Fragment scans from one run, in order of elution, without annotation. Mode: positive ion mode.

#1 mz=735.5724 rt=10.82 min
strong (>30%): 735.5751
weak (<5%): 80.9478 269.2484 732.5523 733.4895 733.6478

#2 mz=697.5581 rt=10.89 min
strong (>30%): 697.5583
weak (<5%): 120.9681 575.4628 576.4754 632.5580 633.5547 639.4922 694.5409 695.5613

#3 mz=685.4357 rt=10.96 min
strong (>30%): 685.4349
weak (<5%): 562.5156

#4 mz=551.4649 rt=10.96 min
strong (>30%): 551.4650
medium (5-30%): 550.6281 551.6338
weak (<5%): 551.3583

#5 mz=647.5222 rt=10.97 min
strong (>30%): 647.5204
weak (<5%): 269.2486 307.2644 562.5186 563.5196 644.5300 645.5230

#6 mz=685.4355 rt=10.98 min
strong (>30%): 685.4353

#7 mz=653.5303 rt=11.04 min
strong (>30%): 653.5318
weak (<5%): 80.9472 209.0791 237.1096 651.5103

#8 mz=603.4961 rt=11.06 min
strong (>30%): 603.4954
weak (<5%): 269.2481 600.4724 600.5458 601.4866 601.5363

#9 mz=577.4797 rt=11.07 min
strong (>30%): 577.4794
weak (<5%): 107.9681 177.0950 237.1086 262.2553 321.2395 574.4990 575.3421 575.3822 575.4239

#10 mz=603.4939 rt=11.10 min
strong (>30%): 603.4957
medium (5-30%): 208.8889 269.2462 559.5046 601.4420 601.4789 601.5251
weak (<5%): 212.0164 589.5118 600.5498

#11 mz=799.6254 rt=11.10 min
strong (>30%): 796.6255 799.6274
medium (5-30%): 797.6320
weak (<5%): 796.5585

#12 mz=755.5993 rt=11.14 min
strong (>30%): 755.6000
weak (<5%): 589.4810 590.4825 615.4946 616.4885 617.4981 641.5139

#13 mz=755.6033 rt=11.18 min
strong (>30%): 641.5099 755.5999
medium (5-30%): 184.0724 589.4791 642.5127
weak (<5%): 80.9457 139.0692 616.4984 753.6003

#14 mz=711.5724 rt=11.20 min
strong (>30%): 711.5742
weak (<5%): 421.2254 551.3354 589.4739 590.4872 641.5202 642.5215 650.5652 651.5655 708.1665 709.1730

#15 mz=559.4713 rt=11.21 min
strong (>30%): 559.4683
medium (5-30%): 251.1234 295.1484 557.5000
weak (<5%): 501.3802 557.3647

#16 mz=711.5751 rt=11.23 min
strong (>30%): 711.5739
weak (<5%): 589.4780 641.5108 650.5663

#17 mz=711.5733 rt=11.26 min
strong (>30%): 641.5101 711.5748
medium (5-30%): 283.2620 642.5110 650.5665 651.5751 709.1671 709.5681
weak (<5%): 311.2920 589.4739 643.5166

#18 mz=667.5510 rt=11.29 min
strong (>30%): 667.5479
weak (<5%): 283.2672 309.2832 311.2933 312.3022 603.5045 664.6349 665.4597

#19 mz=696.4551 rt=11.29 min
strong (>30%): 696.4521
medium (5-30%): 311.2940 577.4792 641.5126 693.4426 693.5601 694.5670
weak (<5%): 284.2682 433.3629 537.4233 642.5086 682.4279 692.9810 693.1864 694.4650

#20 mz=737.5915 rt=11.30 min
strong (>30%): 737.5909
weak (<5%): 181.0814 618.5504 681.4720 681.7813 696.1238 734.4749 734.6389 735.5311

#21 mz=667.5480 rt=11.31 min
strong (>30%): 667.5482
weak (<5%): 311.2946

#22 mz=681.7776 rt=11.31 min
strong (>30%): 681.7766
medium (5-30%): 237.1171 283.2684 311.2953 359.0270 615.5076 616.4999 678.5543 679.4667
weak (<5%): 284.2691 421.2306 429.0952 495.2603 679.5538

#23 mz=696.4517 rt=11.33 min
strong (>30%): 693.5632 694.5668
medium (5-30%): 696.4517
weak (<5%): 181.0850 311.2962 312.2988 433.3599 434.3587 537.4247 577.4890 629.5015 641.5089 641.5925 693.3717 693.4377 693.6783 694.7510

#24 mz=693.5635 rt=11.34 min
strong (>30%): 693.5633
weak (<5%): 283.2645 576.5305 690.4485 690.5189 691.1227 691.4562

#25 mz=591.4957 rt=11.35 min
strong (>30%): 588.5339 589.5359 591.4940
medium (5-30%): 264.2677 310.3098 589.3805 589.4286
weak (<5%): 282.2769 311.3122 574.5633 589.3210

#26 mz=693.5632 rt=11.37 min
strong (>30%): 693.5643
weak (<5%): 123.0416 577.4744 691.4484 691.5045 691.6221

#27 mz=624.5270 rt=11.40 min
strong (>30%): 622.0291 624.5256
weak (<5%): 477.9885 540.0046 558.0160

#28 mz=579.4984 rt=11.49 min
strong (>30%): 282.2782 579.4957
medium (5-30%): 123.0420 237.1087 268.2997 281.2965 283.2841 299.3066 327.2218 577.3413 577.3840 577.4680

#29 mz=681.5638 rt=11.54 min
strong (>30%): 681.5646
weak (<5%): 295.1262 387.2787 433.2880 678.4412 678.4921 679.5129

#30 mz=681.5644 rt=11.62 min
strong (>30%): 681.5636
weak (<5%): 295.1193 439.2197 617.5189 678.4423 679.4467 679.5441

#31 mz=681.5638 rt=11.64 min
strong (>30%): 681.5621
medium (5-30%): 617.5126
weak (<5%): 90.9750 279.1281 618.5095

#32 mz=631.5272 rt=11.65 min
strong (>30%): 631.5252
weak (<5%): 123.0414 158.9642 297.2817 628.5590 628.7742 629.3500 629.4397 629.5052 629.5479

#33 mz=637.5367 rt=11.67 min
strong (>30%): 637.5355
medium (5-30%): 283.2646 311.2911
weak (<5%): 181.0862 284.2653 634.4728 634.5234 635.1404 635.3451 635.4275

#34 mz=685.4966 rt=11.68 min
strong (>30%): 617.5088
medium (5-30%): 123.0414 618.5172 619.5183 620.4289 683.6320

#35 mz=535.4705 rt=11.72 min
strong (>30%): 535.4695
medium (5-30%): 282.2779
weak (<5%): 123.0425 237.1089 256.2629 281.2915 283.2847 299.3042 309.2853 335.1763 533.2686 533.3629

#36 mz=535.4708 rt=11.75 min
strong (>30%): 535.4696
medium (5-30%): 282.2802
weak (<5%): 163.0722 181.0858 256.2608 281.2961 283.2845 299.3059 311.1437 533.3597

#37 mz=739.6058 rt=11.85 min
strong (>30%): 739.6043
weak (<5%): 605.5135 669.5417 735.8165 736.1601 736.4871

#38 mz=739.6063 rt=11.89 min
strong (>30%): 739.6057
weak (<5%): 195.0997 255.1247 720.1524 721.1605 736.1542 736.8173 737.5883

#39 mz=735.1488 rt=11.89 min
strong (>30%): 735.1456
medium (5-30%): 311.2915 669.5394 731.5140 733.4691

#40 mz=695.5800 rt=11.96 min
strong (>30%): 695.5791
weak (<5%): 158.9645 181.0861 226.9523 311.2934 631.5351 693.4385 693.6074

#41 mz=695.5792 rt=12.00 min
strong (>30%): 695.5795
weak (<5%): 190.9035 311.3055 693.5620

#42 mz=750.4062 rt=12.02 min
strong (>30%): 709.3796 710.3827 711.3784
medium (5-30%): 712.3809
weak (<5%): 693.3450 695.3467 713.3863

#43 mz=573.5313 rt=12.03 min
strong (>30%): 573.5314
medium (5-30%): 195.1024 571.3062

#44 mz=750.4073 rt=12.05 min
strong (>30%): 709.3800 710.3829 711.3797
medium (5-30%): 712.3820
weak (<5%): 693.3481 694.3555 695.3489 713.3845

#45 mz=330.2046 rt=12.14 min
strong (>30%): 124.0875 148.0862 165.1140
medium (5-30%): 83.0596 107.0617 125.0700 125.0904 166.0974 166.1174 189.1118 190.0999 207.1246 230.1414 240.2713
weak (<5%): 84.0620 149.0847 206.1402 231.1294

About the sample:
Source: Homo sapiens
MS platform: maXis
Preparation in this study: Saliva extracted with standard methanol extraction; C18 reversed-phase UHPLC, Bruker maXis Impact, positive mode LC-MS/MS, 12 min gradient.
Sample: material: saliva; extract: methanol; method: Vials; time: time point 3
Title: SEED - Saliva Metabolomics
